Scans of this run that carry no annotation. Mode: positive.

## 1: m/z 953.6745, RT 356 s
strong (>30%): 953.675
weak (<5%): 133.082 949.723 950.722

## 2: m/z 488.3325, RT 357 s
strong (>30%): 488.333
weak (<5%): 89.054 102.063 133.081 134.085 166.087 177.105 351.195 411.366 485.356

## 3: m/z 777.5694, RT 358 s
strong (>30%): 777.570
weak (<5%): 773.615 774.621

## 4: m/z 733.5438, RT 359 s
strong (>30%): 733.544

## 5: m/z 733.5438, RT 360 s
strong (>30%): 733.544

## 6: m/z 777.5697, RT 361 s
strong (>30%): 777.569
weak (<5%): 184.071 773.617

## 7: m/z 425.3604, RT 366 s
strong (>30%): 425.360
weak (<5%): 411.360

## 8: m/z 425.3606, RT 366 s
strong (>30%): 425.361
weak (<5%): 411.362

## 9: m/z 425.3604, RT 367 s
strong (>30%): 425.361
weak (<5%): 109.098 121.095 175.107 177.163 180.987 203.182 253.196 411.365 423.364

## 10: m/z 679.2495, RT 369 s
strong (>30%): 337.105 365.135
medium (5-30%): 338.110 366.140 677.496
weak (<5%): 115.070 325.219 367.147 448.303 604.439

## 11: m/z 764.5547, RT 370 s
strong (>30%): 108.082 115.072 117.087 137.104 157.120 166.122 175.129 204.152 233.174 291.213

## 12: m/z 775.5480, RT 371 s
strong (>30%): 115.070 117.087 175.132 186.121 215.145 244.165 273.185 389.248 505.332 679.456

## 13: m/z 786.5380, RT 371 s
strong (>30%): 786.540
medium (5-30%): 337.101 783.588
weak (<5%): 244.163 365.136 445.230 505.337 563.388 784.065 784.557

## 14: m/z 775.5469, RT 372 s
strong (>30%): 117.086 175.130 186.120 215.146 244.165 273.186 302.210 505.333 563.379 621.417

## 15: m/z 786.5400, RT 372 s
strong (>30%): 786.538
medium (5-30%): 365.135
weak (<5%): 244.166 273.186 446.235 447.272 783.592 784.055 784.551 785.038

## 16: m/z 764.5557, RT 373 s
strong (>30%): 108.081 115.071 117.087 137.103 166.125 175.131 204.152 233.174 262.194 291.216

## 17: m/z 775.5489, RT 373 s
strong (>30%): 117.087 175.133 186.121 215.145 244.165 273.183 389.252 447.296 505.336 621.419

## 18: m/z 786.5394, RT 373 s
strong (>30%): 786.539
medium (5-30%): 365.134 784.565
weak (<5%): 101.090 389.244 447.287 563.377 564.376 783.588 784.068

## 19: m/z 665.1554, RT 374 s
strong (>30%): 108.082 115.072 117.087 137.103 175.130 233.176 663.520
medium (5-30%): 87.039 99.076 663.459

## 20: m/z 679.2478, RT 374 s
strong (>30%): 337.105 365.136
medium (5-30%): 338.109 366.139
weak (<5%): 117.088 247.828 409.271 438.279 467.813 677.449

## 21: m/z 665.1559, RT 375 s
strong (>30%): 108.082 117.088 137.103 175.131 233.174 663.514
medium (5-30%): 99.074 115.070 166.126 195.146

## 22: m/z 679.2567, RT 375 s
strong (>30%): 337.105 365.137
medium (5-30%): 338.113 366.139 438.291
weak (<5%): 186.122 267.176 380.248 496.324 525.339

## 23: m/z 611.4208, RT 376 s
strong (>30%): 611.428
medium (5-30%): 117.088 185.131 233.180 235.911 423.364 425.383 590.466 604.095 608.450

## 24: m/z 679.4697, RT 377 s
strong (>30%): 337.104 365.136
medium (5-30%): 338.104 366.139 380.245
weak (<5%): 117.084 247.826 438.294 447.298 496.334

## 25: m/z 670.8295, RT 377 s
strong (>30%): 99.075 108.081 115.072 117.087 157.118 166.126 175.133 195.144 233.173 244.166

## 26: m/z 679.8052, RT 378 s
strong (>30%): 337.105 365.136
medium (5-30%): 338.106 366.140 367.146
weak (<5%): 175.133 447.290 448.297 496.833 505.335

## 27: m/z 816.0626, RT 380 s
strong (>30%): 814.553 816.061
medium (5-30%): 813.593
weak (<5%): 175.131 186.120 273.184 389.264 447.286 505.327 813.077

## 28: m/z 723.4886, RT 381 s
strong (>30%): 551.328 607.395 663.454 664.457
medium (5-30%): 117.086 233.174 439.200 495.267 608.393 685.434

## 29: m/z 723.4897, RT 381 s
strong (>30%): 551.329 607.391 663.453 664.458
medium (5-30%): 439.206 495.266 552.330 608.397 665.464 685.436

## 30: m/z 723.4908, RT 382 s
strong (>30%): 551.330 607.392 663.454 664.456
medium (5-30%): 117.087 495.268 496.267 608.394 665.461 685.439

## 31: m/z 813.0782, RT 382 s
strong (>30%): 152.078 175.129 186.123 233.174 389.251 418.787 563.375 621.423 663.450 813.080

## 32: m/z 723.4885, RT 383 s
strong (>30%): 663.454 664.458
medium (5-30%): 117.086 439.204 495.268 551.328 607.392 608.398 665.462 685.435

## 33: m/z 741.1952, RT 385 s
strong (>30%): 239.094 299.061 359.026 415.040 429.090 503.114 504.104
medium (5-30%): 281.051 355.063 430.088

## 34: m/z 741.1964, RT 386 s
strong (>30%): 299.061 429.086 503.111 504.111
medium (5-30%): 239.097 281.051 300.063 355.076 359.024 415.036

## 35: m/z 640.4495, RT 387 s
strong (>30%): 640.447
medium (5-30%): 141.125 175.134 213.168 243.174 323.146 331.224 411.370 554.376 637.492

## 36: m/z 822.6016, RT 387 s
strong (>30%): 108.082 115.070 117.085 137.099 166.124 175.132 233.168 262.193 291.216
medium (5-30%): 465.350

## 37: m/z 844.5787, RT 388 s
strong (>30%): 844.582
medium (5-30%): 108.078 137.108 185.888 253.164 564.286 771.535 841.602 842.084 842.600

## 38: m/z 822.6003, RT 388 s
strong (>30%): 117.086 175.132 204.152 233.176
medium (5-30%): 108.080 115.070 137.102 166.125 195.147 262.197

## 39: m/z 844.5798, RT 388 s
strong (>30%): 844.581
medium (5-30%): 137.101 841.572 841.640 842.594
weak (<5%): 331.230 563.373 738.551 841.899 843.075

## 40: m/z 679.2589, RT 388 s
strong (>30%): 337.105 365.134
medium (5-30%): 338.110 366.139
weak (<5%): 108.083 273.188 438.293 467.308 677.479 677.534

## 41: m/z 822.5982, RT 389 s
strong (>30%): 99.075 115.071 117.087 137.104 157.119 175.130 204.153 233.176 262.194 291.213

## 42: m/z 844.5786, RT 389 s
strong (>30%): 844.580
medium (5-30%): 117.086 157.120 842.596
weak (<5%): 337.103 360.254 563.355 679.460 841.575 842.123

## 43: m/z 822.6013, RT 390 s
strong (>30%): 117.087 137.104 157.119 175.131 204.153 233.174 262.195 291.217
medium (5-30%): 99.075 115.071

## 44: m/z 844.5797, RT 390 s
strong (>30%): 844.581
medium (5-30%): 117.086 842.615
weak (<5%): 175.134 331.735 447.302 621.413 679.485 833.592 841.594

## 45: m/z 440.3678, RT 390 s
strong (>30%): 255.210 440.367
medium (5-30%): 95.076 237.183 256.211 330.253 367.339 368.337 407.337 417.006

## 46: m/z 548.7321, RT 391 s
strong (>30%): 87.038 108.081 117.086 137.102 175.131
medium (5-30%): 99.075 115.072 118.092 166.123 337.102

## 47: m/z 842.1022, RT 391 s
strong (>30%): 99.077 175.130 185.113 233.177 524.392 563.381 737.509 839.627 842.109
medium (5-30%): 302.205

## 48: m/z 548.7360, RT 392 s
strong (>30%): 108.080 117.086 137.106 175.132
medium (5-30%): 87.035 99.074 115.071 166.125 233.174 367.266

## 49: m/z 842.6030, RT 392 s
strong (>30%): 117.086 137.102 186.129 195.146 204.153 389.265 563.377 839.631 840.660 842.601

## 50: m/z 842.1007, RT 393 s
strong (>30%): 839.618 839.653 842.107
medium (5-30%): 99.073 157.119 186.126 233.173 244.164 563.377 796.551

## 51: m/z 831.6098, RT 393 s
strong (>30%): 117.086 157.101 175.130 186.122 215.146 244.165 273.186 505.337 679.461 830.064

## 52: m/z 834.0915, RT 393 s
strong (>30%): 117.087 157.118 175.129 186.123 215.143 244.165 273.186 302.207 331.229 389.258

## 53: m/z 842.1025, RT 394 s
strong (>30%): 99.074 115.070 117.086 186.121 195.155 233.176 621.430 839.642 840.588 842.098

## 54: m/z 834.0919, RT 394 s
strong (>30%): 117.087 175.129 186.122 215.143 244.165 273.186 302.207 447.293 505.333 621.418

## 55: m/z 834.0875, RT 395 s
strong (>30%): 101.090 117.088 175.132 186.121 215.143 244.164 273.186 302.209 331.229 389.250

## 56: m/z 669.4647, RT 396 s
strong (>30%): 669.467
medium (5-30%): 108.079 157.122 166.126 175.128 176.135 331.212 335.261 497.283 666.990

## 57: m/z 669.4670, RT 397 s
strong (>30%): 669.468
medium (5-30%): 117.087 137.108 175.098 195.143 320.236 389.343 666.054 666.603 667.512

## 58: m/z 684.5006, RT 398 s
strong (>30%): 108.083 117.087 166.125 175.131 233.173 291.213 337.106 366.133 367.139
medium (5-30%): 365.130

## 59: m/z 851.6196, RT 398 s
strong (>30%): 99.075 117.086 137.101 175.131 233.175
medium (5-30%): 101.090 157.121 204.152 291.216 349.259

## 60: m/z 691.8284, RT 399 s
strong (>30%): 99.074 115.070 117.087 137.106 175.130
medium (5-30%): 157.124 166.125 215.151 233.169 505.338

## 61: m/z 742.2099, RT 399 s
strong (>30%): 108.081 117.085 166.129 175.129 233.177 291.216 349.255
medium (5-30%): 99.076 137.104 157.120

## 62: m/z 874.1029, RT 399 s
strong (>30%): 872.595 874.105
medium (5-30%): 224.166 252.191 331.230 679.461 737.495 833.267 871.635 871.675

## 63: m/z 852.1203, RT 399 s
strong (>30%): 99.075 115.071 117.088 157.121 166.126 175.131 204.154 233.175 262.194 291.214

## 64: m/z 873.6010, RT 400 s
strong (>30%): 873.602
medium (5-30%): 244.170 853.581 870.619 870.674 871.118 871.636 871.692
weak (<5%): 99.072 563.373

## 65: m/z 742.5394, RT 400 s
strong (>30%): 117.087 137.101 166.122 175.130 233.170
medium (5-30%): 99.078 108.081 262.195 291.214 433.295

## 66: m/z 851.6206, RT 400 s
strong (>30%): 108.081 117.087 137.104 175.131 204.150 233.173 291.216
medium (5-30%): 157.119 166.125 262.195

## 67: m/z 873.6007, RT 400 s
strong (>30%): 873.603
medium (5-30%): 871.121 871.627
weak (<5%): 115.075 175.131 244.166 863.111 870.110 870.547 870.629

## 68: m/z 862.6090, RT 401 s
strong (>30%): 99.075 117.086 175.129 215.144 233.175 244.164 273.187 302.208 331.226 679.452

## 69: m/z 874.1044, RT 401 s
strong (>30%): 874.105
medium (5-30%): 871.123 871.665 872.132 872.591
weak (<5%): 117.087 157.122 186.122 215.141 679.451

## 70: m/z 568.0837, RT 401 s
strong (>30%): 108.081 117.086 137.104 175.130 485.381 486.383
medium (5-30%): 99.075 115.068 233.176 565.562

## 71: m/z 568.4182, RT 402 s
strong (>30%): 108.081 117.086 137.101 175.132 485.384
medium (5-30%): 99.076 115.071 233.176 310.311 486.389

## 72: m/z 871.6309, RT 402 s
strong (>30%): 175.129 215.145 389.263 487.338 505.343 563.371 621.404 679.467 737.502 871.629

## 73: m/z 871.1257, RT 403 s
strong (>30%): 871.126
medium (5-30%): 100.076 206.135 244.167 505.327 563.370 679.462 738.497 795.547 853.576

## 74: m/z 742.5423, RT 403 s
strong (>30%): 115.070 117.087 166.125 175.130 233.173
medium (5-30%): 137.105 176.139 273.203 349.248 367.265

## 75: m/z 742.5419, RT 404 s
strong (>30%): 108.082 117.086 175.129 233.172
medium (5-30%): 101.092 137.103 157.119 166.125 176.131 291.214

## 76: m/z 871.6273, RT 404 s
strong (>30%): 389.245 447.295 447.320 563.367 621.430 679.455 795.538 796.556 869.668 871.634

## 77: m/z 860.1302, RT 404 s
strong (>30%): 117.088 175.132 186.123 215.143 244.166 273.187 302.207 447.293 505.332 621.417

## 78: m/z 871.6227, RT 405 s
strong (>30%): 871.629
medium (5-30%): 117.086 175.129 186.119 369.253 447.296 505.333 621.416 795.547 868.592

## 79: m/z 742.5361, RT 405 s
strong (>30%): 108.083 117.086 175.130
medium (5-30%): 137.104 157.120 166.125 233.175 291.216 349.263 433.303

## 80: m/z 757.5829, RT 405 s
strong (>30%): 757.583
medium (5-30%): 117.084 157.122 233.175 267.176 351.220 445.233 467.304 612.419 754.495

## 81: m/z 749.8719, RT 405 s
strong (>30%): 117.086 175.131 233.175
medium (5-30%): 87.041 99.075 108.082 115.069 137.104 215.146 227.199

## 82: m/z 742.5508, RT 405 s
strong (>30%): 117.086 166.125 175.129 233.172
medium (5-30%): 115.070 137.102 195.148 204.146 291.218 349.254

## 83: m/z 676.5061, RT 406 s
strong (>30%): 337.105 365.135
medium (5-30%): 173.150 338.106 366.138
weak (<5%): 117.085 174.152 175.129 233.182 291.215

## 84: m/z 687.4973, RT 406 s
strong (>30%): 108.082 115.073 117.086 137.102 175.131 233.172
medium (5-30%): 87.038 99.076 166.126 291.217

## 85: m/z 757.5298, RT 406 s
strong (>30%): 99.076 115.071 117.084 193.772 445.238 447.295 467.816 496.339 583.899 754.645

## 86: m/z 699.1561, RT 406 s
strong (>30%): 117.087 175.130 233.171 291.220 305.870 306.212 380.248 438.291 447.313 467.315

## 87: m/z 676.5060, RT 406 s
strong (>30%): 337.105 365.137
medium (5-30%): 338.108 366.136
weak (<5%): 115.107 117.086 173.151 231.193 233.167 367.142

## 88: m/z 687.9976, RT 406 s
strong (>30%): 87.039 108.081 117.088 137.103 157.121 166.125 175.130 233.173
medium (5-30%): 115.069 291.216

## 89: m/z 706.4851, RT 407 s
strong (>30%): 365.136 706.483
medium (5-30%): 117.086 137.102 166.124 175.130 204.154 227.197 232.800 366.141

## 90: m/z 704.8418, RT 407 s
strong (>30%): 365.138
medium (5-30%): 117.087 157.116 175.128 227.201 366.137 473.287
weak (<5%): 319.182 325.219 360.249

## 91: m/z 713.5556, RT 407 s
strong (>30%): 713.555
medium (5-30%): 99.076 115.074 157.103 166.127 175.131 485.837 679.462 710.802 711.569

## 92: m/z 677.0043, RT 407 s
strong (>30%): 337.103 365.135
medium (5-30%): 338.106 366.135
weak (<5%): 116.108 117.090 173.146 175.135 233.169 675.373

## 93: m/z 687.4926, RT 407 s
strong (>30%): 99.074 108.082 115.071 117.086 137.102 166.124 175.130 195.147 233.176 291.215

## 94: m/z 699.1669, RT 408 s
strong (>30%): 115.069 233.173 247.827 351.226 389.248 467.810 525.345 563.377 617.454 618.460

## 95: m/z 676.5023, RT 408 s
strong (>30%): 337.103 365.136
medium (5-30%): 175.133 366.137
weak (<5%): 115.105 117.087 173.150 233.172 338.105

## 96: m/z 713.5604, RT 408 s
strong (>30%): 713.550
medium (5-30%): 117.081 175.127 233.174 262.191 279.203 331.731 358.064 710.475 711.562

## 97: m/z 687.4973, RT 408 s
strong (>30%): 108.081 115.069 117.087 137.103 175.130 233.172
medium (5-30%): 99.076 118.091 166.124 215.152

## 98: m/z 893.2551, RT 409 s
strong (>30%): 244.167 355.071 356.072 359.027 371.099 372.103 445.122
medium (5-30%): 299.066 357.066 429.101

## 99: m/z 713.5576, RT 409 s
strong (>30%): 713.551
medium (5-30%): 108.083 117.085 166.125 175.132 365.133 563.374 709.595 710.798 711.486

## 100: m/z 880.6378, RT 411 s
strong (>30%): 87.038 115.071 117.086 137.103 157.122 175.131 204.154 233.174 262.196 291.215

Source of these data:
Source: Homo sapiens
Instrument: maXis
Sample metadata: clinical group: healthy; material: skin
Data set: DrugMetabolism
